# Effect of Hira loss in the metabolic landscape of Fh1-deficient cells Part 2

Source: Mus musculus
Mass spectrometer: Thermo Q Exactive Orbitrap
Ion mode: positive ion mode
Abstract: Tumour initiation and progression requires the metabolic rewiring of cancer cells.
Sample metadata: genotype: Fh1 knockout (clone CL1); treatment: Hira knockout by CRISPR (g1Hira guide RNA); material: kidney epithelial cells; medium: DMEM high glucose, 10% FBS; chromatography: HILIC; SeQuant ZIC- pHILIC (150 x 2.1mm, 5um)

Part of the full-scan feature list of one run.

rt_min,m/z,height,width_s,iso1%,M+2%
8.30,552.060,1.8e6,28,-,-
8.36,183.086,2.3e6,8,6,-
8.38,83.060,2.4e6,21,-,-
8.40,205.068,6.9e6,6,5,-
8.40,239.139,3.1e6,54,-,-
8.42,171.113,8.4e6,8,-,-
8.45,104.071,3.4e6,9,-,-
8.47,423.182,1.6e6,65,-,-
8.51,166.053,3.5e6,14,5,5
8.53,117.066,2.0e7,16,5,1
8.53,175.108,9.4e6,14,8,1
8.57,171.113,9.6e6,9,-,-
8.70,104.071,5.3e6,15,-,-
8.89,247.058,1.8e6,13,7,-
8.89,315.158,1.7e6,44,13,-
8.93,104.071,8.2e6,28,5,-
8.95,188.103,2.0e7,18,7,-
8.97,180.087,6.0e6,14,7,-
9.08,445.164,3.3e6,29,-,-
9.10,171.113,1.5e7,25,-,-
9.10,275.135,4.5e6,15,11,-
9.10,190.107,4.2e6,69,9,-
9.10,292.096,3.0e6,12,12,4
9.12,250.051,2.2e6,37,9,7
9.14,235.080,2.4e6,31,-,-
9.18,102.055,1.9e7,5,-,-
9.20,74.060,1.2e7,5,-,-
9.20,194.084,9.3e6,70,-,-
9.20,120.062,2.4e6,12,-,-
9.22,213.098,1.8e7,27,8,-
9.26,102.055,4.7e7,6,5,-
9.26,203.052,2.3e6,21,8,-
9.26,161.092,1.6e6,15,5,-
9.28,120.065,2.5e8,14,0,1
9.28,212.095,2.0e8,47,-,-
9.28,171.113,1.7e7,26,9,-
9.28,74.060,1.6e7,10,4,-
9.28,121.069,1.2e7,10,2,-
9.28,214.091,8.9e6,47,-,-
9.36,234.077,3.1e7,34,-,-
9.39,106.086,3.4e6,19,7,-
9.43,104.071,6.6e6,15,-,-
9.45,121.069,3.8e6,6,-,-
9.45,280.092,2.2e6,9,8,-
9.47,349.117,7.9e7,14,12,4
9.47,147.076,2.1e6,12,9,-
9.55,132.066,4.4e7,10,6,1
9.55,128.018,5.8e6,4,-,-
9.55,104.107,2.6e6,5,-,-
9.59,143.048,1.7e6,10,-,-
9.61,132.077,9.3e8,5,-,-
9.61,251.036,1.3e7,9,4,9
9.61,167.048,7.3e6,11,7,-
9.61,108.011,2.1e6,11,-,-
9.61,501.065,1.7e6,10,-,-
9.63,126.022,1.6e8,12,2,5
9.63,90.055,4.2e7,5,-,-
9.63,376.051,1.9e6,9,-,-
9.65,133.074,1.6e7,12,-,-
9.67,132.091,4.8e6,7,-,-
9.67,258.121,3.9e6,24,-,-
9.67,215.070,3.8e6,10,-,-
9.67,83.060,3.6e6,52,-,-
9.67,258.150,2.0e6,21,-,-
9.70,132.069,4.2e6,9,-,-
9.70,132.117,2.8e6,11,-,-
9.70,132.088,1.6e6,19,-,-
9.72,90.055,5.6e7,10,4,1
9.72,104.107,7.3e6,10,-,-
9.72,343.164,5.2e6,25,11,-
9.72,258.067,3.3e6,10,-,-
9.74,132.077,1.5e9,14,0,-
9.74,133.080,6.8e7,16,2,-
9.74,263.146,8.3e6,10,11,-
9.76,389.179,3.2e7,11,15,3
9.76,114.066,4.7e6,17,-,-
9.76,259.107,3.9e6,21,-,-
9.76,284.106,1.6e6,19,-,-
9.78,258.110,9.9e8,20,9,1
9.78,132.119,4.4e6,10,-,-
9.78,132.085,3.3e6,15,-,-
9.78,132.033,2.6e6,5,-,-
9.78,184.073,2.4e6,22,-,-
9.78,124.999,1.8e6,11,-,-
9.80,646.282,2.1e6,7,-,-
9.82,515.213,3.0e7,11,18,4
9.82,129.066,1.1e7,5,-,-
9.82,257.998,1.8e6,14,-,-
9.84,133.074,1.5e7,17,-,-
9.86,104.107,5.9e6,8,-,-
9.86,110.071,4.9e6,20,-,-
9.88,469.198,4.5e6,15,19,-
9.88,258.061,1.6e6,16,-,-
9.92,129.066,1.8e7,9,6,-
9.92,110.027,4.0e6,4,-,-
9.97,280.092,5.8e6,16,10,-
10.01,110.071,8.9e6,21,6,-
10.03,110.027,1.6e7,11,2,5
10.03,133.080,5.4e6,5,-,-
10.05,156.077,6.6e7,23,7,-
10.05,104.071,5.1e6,14,-,-
10.07,367.164,3.6e6,16,15,-
10.11,234.077,4.9e6,20,-,-
10.11,190.107,1.8e6,24,-,-
10.13,239.139,1.9e6,21,14,-
10.20,101.071,4.4e6,5,-,-
10.22,84.044,1.3e7,5,-,-
10.24,169.058,9.0e6,7,-,-
10.24,170.058,5.7e6,14,-,-
10.26,130.050,6.4e8,6,-,-
10.26,148.080,4.8e7,6,-,-
10.26,147.060,2.3e6,15,-,-
10.30,84.044,2.7e7,5,4,-
10.30,358.164,1.1e7,20,14,6
10.30,130.055,4.2e6,15,-,-
10.30,83.060,3.0e6,44,-,-
10.32,147.076,1.1e9,14,6,1
10.32,131.053,4.4e7,14,2,1
10.32,171.076,3.7e7,15,8,-
10.32,101.071,1.6e7,11,6,-
10.32,130.046,6.7e6,9,-,-
10.32,130.045,6.1e6,7,-,-
10.32,132.054,4.8e6,14,5,-
10.32,293.145,2.3e6,19,-,-
10.32,130.064,2.2e6,14,-,-
10.32,130.056,2.2e6,10,-,-
10.32,130.034,2.1e6,6,-,-
10.32,130.091,1.7e6,9,-,-
10.34,148.073,8.2e6,14,-,-
10.34,102.055,4.4e6,14,-,-
10.34,130.054,3.4e6,16,-,-
10.34,130.043,2.1e6,16,-,-
10.36,84.044,2.3e7,6,5,-
10.36,130.041,1.9e6,10,-,-
10.38,147.028,2.4e6,17,-,-
10.38,130.010,1.9e6,17,-,-
10.45,133.061,5.6e6,10,4,-
10.47,90.055,2.9e7,9,4,-
10.47,169.058,9.2e6,16,-,-
10.47,146.165,2.0e6,60,-,-
10.53,87.044,1.6e6,13,-,-
10.55,86.060,1.7e6,14,-,-
10.57,90.055,3.0e7,9,-,-
10.57,104.071,1.2e7,18,5,-
10.57,301.142,2.0e6,15,-,-
10.59,251.069,2.3e7,11,8,4
10.59,102.128,1.7e6,21,-,-
10.66,118.086,1.9e6,11,-,-
10.70,106.050,9.8e6,4,-,-
10.70,666.131,7.7e6,10,26,8
10.70,90.055,4.1e6,6,-,-
10.70,423.182,2.5e6,13,17,9
10.72,156.077,2.5e7,33,-,-
10.72,559.158,3.2e6,9,23,2
10.72,296.116,2.0e6,24,16,-
10.74,348.070,7.1e6,11,10,-
10.74,194.084,7.1e6,45,7,-
10.76,212.095,2.3e8,27,7,5
10.76,76.039,8.4e6,10,2,-
10.78,106.050,3.4e7,9,3,-
10.78,332.561,5.2e6,12,30,-
10.78,88.039,2.1e6,9,-,-
10.82,664.116,2.3e7,12,26,-
10.84,519.179,1.2e7,19,22,9
10.84,76.039,3.7e6,5,-,-
10.84,361.183,2.8e6,11,17,-
10.86,308.091,3.5e8,12,11,4
10.86,615.174,7.1e6,16,27,8
10.86,179.048,3.8e6,12,6,5
10.88,233.059,1.7e6,12,-,-
10.90,227.114,2.1e6,11,10,-
10.92,123.055,2.4e6,24,-,-
10.92,190.107,2.2e6,41,-,-
10.95,216.063,2.2e7,10,5,1
10.95,523.146,2.4e6,11,20,-
10.95,83.060,2.0e6,10,-,-
10.95,427.151,1.8e6,10,12,-
10.97,130.050,6.9e7,11,6,1
10.97,102.055,1.0e7,10,5,-
10.97,84.044,5.8e6,11,5,-
10.97,106.050,3.6e6,6,-,-
10.99,148.060,2.3e8,11,6,1
10.99,104.071,5.7e6,12,-,-
10.99,171.076,4.9e6,11,8,-
11.03,330.073,4.3e6,22,13,-
11.05,148.064,2.2e6,11,-,-
11.07,490.176,1.8e6,9,19,-
11.07,233.077,1.7e6,7,-,-
11.09,176.103,6.3e6,9,7,-
11.09,159.076,3.6e6,9,7,-
11.09,249.108,3.1e6,9,11,-
11.11,491.157,5.1e6,14,20,-
11.13,395.161,1.2e7,31,-,-
11.15,83.060,2.2e6,6,-,-
11.15,98.984,1.7e6,7,-,-
11.17,184.057,2.6e6,10,-,-
11.17,184.144,2.3e6,9,-,-
11.19,184.062,4.7e6,14,-,-
11.19,125.000,3.9e6,16,-,-
11.19,184.087,3.4e6,7,-,-
11.19,184.091,1.8e6,12,-,-
11.21,367.139,1.6e8,15,10,2
11.21,184.082,1.1e7,14,-,-
11.21,550.205,9.5e6,9,16,-
11.21,184.080,8.9e6,14,-,-
11.21,184.004,3.8e6,7,-,-
11.21,184.049,2.8e6,11,-,-
11.21,184.102,2.1e6,12,-,-
11.21,184.095,1.6e6,10,-,-
11.23,185.070,5.2e6,19,-,-
11.23,578.227,3.6e6,14,24,-
11.23,831.114,1.9e6,61,-,-
11.23,83.060,1.8e6,5,-,-
11.26,184.073,1.6e9,17,5,1
11.26,262.050,6.5e6,30,-,-
11.26,98.984,1.9e6,14,-,-
11.28,134.045,2.2e6,10,-,-
11.32,427.106,1.6e6,24,-,-
11.34,102.128,1.8e6,46,-,-
11.36,325.113,3.0e6,19,21,-
11.36,275.052,2.6e6,7,-,-
11.38,360.150,5.7e6,20,17,-
11.38,206.055,2.9e6,34,-,-
11.38,163.060,1.8e6,16,-,-
11.40,428.179,5.8e6,10,20,4
11.40,343.123,5.3e6,21,14,-
11.42,245.113,8.1e6,10,14,-
11.46,365.105,2.9e6,15,14,-
11.57,132.077,5.0e6,5,-,-
11.59,258.110,3.3e6,6,-,-
11.59,192.032,2.1e6,11,-,-
11.63,98.984,1.8e6,21,-,-
11.63,173.021,1.7e6,10,-,-
11.65,489.114,1.6e6,9,21,-
11.69,231.097,5.3e6,11,10,-
11.73,399.144,2.6e7,19,17,4
11.73,146.165,1.7e6,9,-,-
11.75,273.119,9.0e6,6,11,-
11.75,234.077,7.2e6,9,6,5
11.75,156.077,3.2e6,11,9,-
11.78,104.071,5.5e6,46,-,-
11.78,203.052,2.1e6,7,-,-
11.80,308.091,6.9e7,10,10,4
11.80,130.050,3.8e6,36,6,-
11.80,519.179,3.0e6,14,21,9
11.82,296.064,9.1e6,9,9,-
11.82,147.076,5.5e6,12,6,-
11.82,276.119,3.2e6,9,12,-
11.82,184.067,1.9e6,12,-,-
11.82,190.107,1.9e6,45,-,-
11.82,102.128,1.8e6,41,-,-
11.84,213.098,7.5e6,45,12,5
11.84,214.091,4.5e6,47,8,-
11.88,423.131,2.3e6,10,14,-
11.88,138.055,2.0e6,5,10,-
11.90,212.043,1.6e7,10,4,1
11.90,608.089,1.1e7,11,19,6
11.90,204.087,6.6e6,9,10,-
11.92,104.107,3.2e7,5,-,-
11.92,147.076,3.9e6,16,-,-
11.92,625.115,2.4e6,11,20,6
11.98,171.113,6.7e6,64,-,-
12.04,399.144,2.6e6,7,23,-
12.07,104.107,3.5e8,6,-,-
12.11,104.107,3.4e8,9,6,-
12.13,428.036,6.1e6,21,12,3
12.15,204.087,2.6e6,9,10,-
12.15,186.076,1.6e6,9,10,-
12.17,335.073,5.7e6,7,10,4
12.21,98.984,3.1e6,15,-,-
12.21,416.860,2.5e6,23,-,-
12.42,617.948,4.1e6,39,-,-
12.42,706.225,2.4e6,39,-,-
12.42,706.082,2.3e6,43,-,-
12.42,706.368,1.7e6,39,-,-
12.44,618.073,4.1e6,38,-,-
12.44,617.822,3.2e6,38,58,-
12.44,618.198,3.1e6,42,-,-
12.46,265.112,4.6e6,22,12,4
12.59,191.066,2.0e6,9,6,-
12.69,258.110,2.7e6,5,-,-
12.69,705.939,1.9e6,38,-,-
12.71,291.130,4.7e7,9,11,1
12.74,584.088,7.6e6,11,18,5
12.74,405.009,5.0e6,11,9,4
12.74,422.036,2.8e6,13,12,-
12.76,242.642,8.2e6,10,26,-
12.80,205.155,2.2e6,11,11,-
12.92,508.003,2.7e7,15,11,3
12.99,212.095,1.2e8,100,7,4
13.01,290.146,2.8e6,9,11,-
13.01,258.110,2.5e6,5,-,-
13.01,132.077,2.3e6,5,-,-
13.03,375.114,9.5e6,9,14,2
13.03,136.062,5.5e6,22,5,-
13.22,171.113,5.4e6,26,-,-
13.32,238.038,2.6e7,9,7,5
13.36,613.159,4.8e6,10,23,9
13.40,203.150,6.5e6,14,9,-
13.40,171.113,5.2e6,18,-,-
13.49,714.726,2.5e6,47,-,-
13.49,714.893,1.9e6,43,-,-
13.51,263.087,3.6e6,9,9,-
13.64,714.642,2.7e6,38,-,-
13.64,714.475,1.6e6,25,-,-
13.66,714.559,1.7e6,43,-,-
13.72,502.002,4.0e6,18,11,-
13.72,484.976,2.4e6,18,11,3
13.72,714.809,2.3e6,46,-,-
13.89,357.249,2.4e6,14,18,-
13.93,189.160,1.1e7,11,10,-
14.08,464.081,2.3e6,9,16,-
14.10,483.992,1.6e6,21,10,-
14.14,424.102,1.6e7,9,15,3
14.14,171.113,5.4e6,34,-,-
14.14,104.071,3.3e6,179,-,-
14.14,446.084,1.6e6,9,15,-
14.16,137.071,1.4e8,8,0,-
14.21,138.074,1.1e7,14,3,-
14.39,598.068,3.1e6,10,18,5
14.46,171.113,4.9e6,15,-,-
14.46,161.128,3.3e6,8,7,-
14.69,455.081,4.4e6,10,14,3
14.71,171.113,5.3e6,41,-,-
14.73,246.181,1.1e7,13,12,1
14.88,102.128,1.8e6,188,-,-
15.18,146.165,2.8e6,5,-,-
15.20,194.085,5.0e6,302,8,-
15.24,147.113,4.8e7,11,0,1
15.24,130.086,2.1e7,11,6,-
15.24,358.200,2.0e7,13,14,4
15.24,423.183,1.7e6,18,17,9
15.26,146.165,3.8e6,11,8,-
15.26,148.116,3.1e6,13,12,-
15.28,102.128,1.8e6,22,-,-
15.47,104.071,2.7e6,17,-,-
15.66,175.119,1.2e8,13,7,-
15.66,386.206,8.7e6,16,14,4
15.66,176.116,1.9e6,15,6,-
15.69,146.165,2.9e6,15,10,-
15.73,104.071,2.0e6,6,-,-
15.85,171.113,5.5e6,57,-,-
15.88,189.135,1.9e6,13,8,-
16.19,104.071,2.8e6,116,-,-
16.28,171.113,5.2e6,10,-,-
16.45,171.113,5.1e6,79,-,-
16.45,102.128,1.9e6,117,-,-
17.09,239.139,2.2e6,326,-,-
17.60,234.077,4.7e6,144,-,-
17.60,102.128,1.8e6,18,-,-
17.71,168.946,4.8e6,4,-,-
17.83,128.948,2.6e6,10,-,-
17.83,274.935,1.8e6,19,-,-
17.83,212.033,1.7e6,21,-,-
17.85,658.774,2.8e6,14,8,-
17.85,727.820,1.9e6,14,-,-
17.85,720.775,1.8e6,14,-,-
17.87,486.865,1.4e7,15,7,3
17.87,800.812,6.1e6,14,13,6
17.87,676.811,5.3e6,14,8,-
17.87,314.903,4.5e6,16,-,-
17.87,636.793,3.7e6,14,7,-
17.87,822.794,3.5e6,14,12,8
17.87,698.793,3.5e6,14,9,4
17.87,420.867,2.4e6,14,-,-
17.87,442.901,1.7e6,16,-,-
17.89,128.953,4.4e8,19,1,1
17.89,234.918,1.3e8,16,2,1
17.89,274.910,9.2e7,16,3,1
17.89,168.946,6.9e7,19,1,-
17.89,318.900,4.2e7,16,4,2
17.89,340.882,4.0e7,16,4,2
17.89,402.882,2.3e7,16,5,2
17.89,296.918,2.2e7,18,4,2
17.89,380.874,2.2e7,16,5,2
17.89,424.864,1.6e7,15,6,3
17.89,464.883,1.3e7,15,7,4
17.89,380.900,1.3e7,16,5,3
17.89,252.928,1.2e7,19,-,-
17.89,526.883,1.1e7,16,10,5
17.89,548.865,1.0e7,16,8,4
17.89,632.847,1.0e7,14,10,4
17.89,208.938,9.7e6,18,-,-
17.89,486.838,8.5e6,14,5,4
17.89,654.829,8.4e6,14,9,4
17.89,716.829,8.2e6,14,11,5
17.89,552.810,7.7e6,14,10,4
17.89,592.829,6.2e6,14,8,4
17.89,212.936,5.0e6,18,2,-
17.89,610.865,4.5e6,15,8,3
17.89,694.847,4.0e6,15,15,7
17.89,778.830,2.8e6,14,17,6
17.89,592.802,2.7e6,14,-,-
17.89,358.918,2.6e6,18,4,-
17.89,760.793,2.3e6,13,9,-
17.89,811.803,1.8e6,11,15,-
17.89,853.794,1.8e6,13,14,-
17.89,685.829,1.6e6,11,-,-
17.91,446.846,1.5e7,15,5,-
17.91,570.847,1.0e7,14,8,-
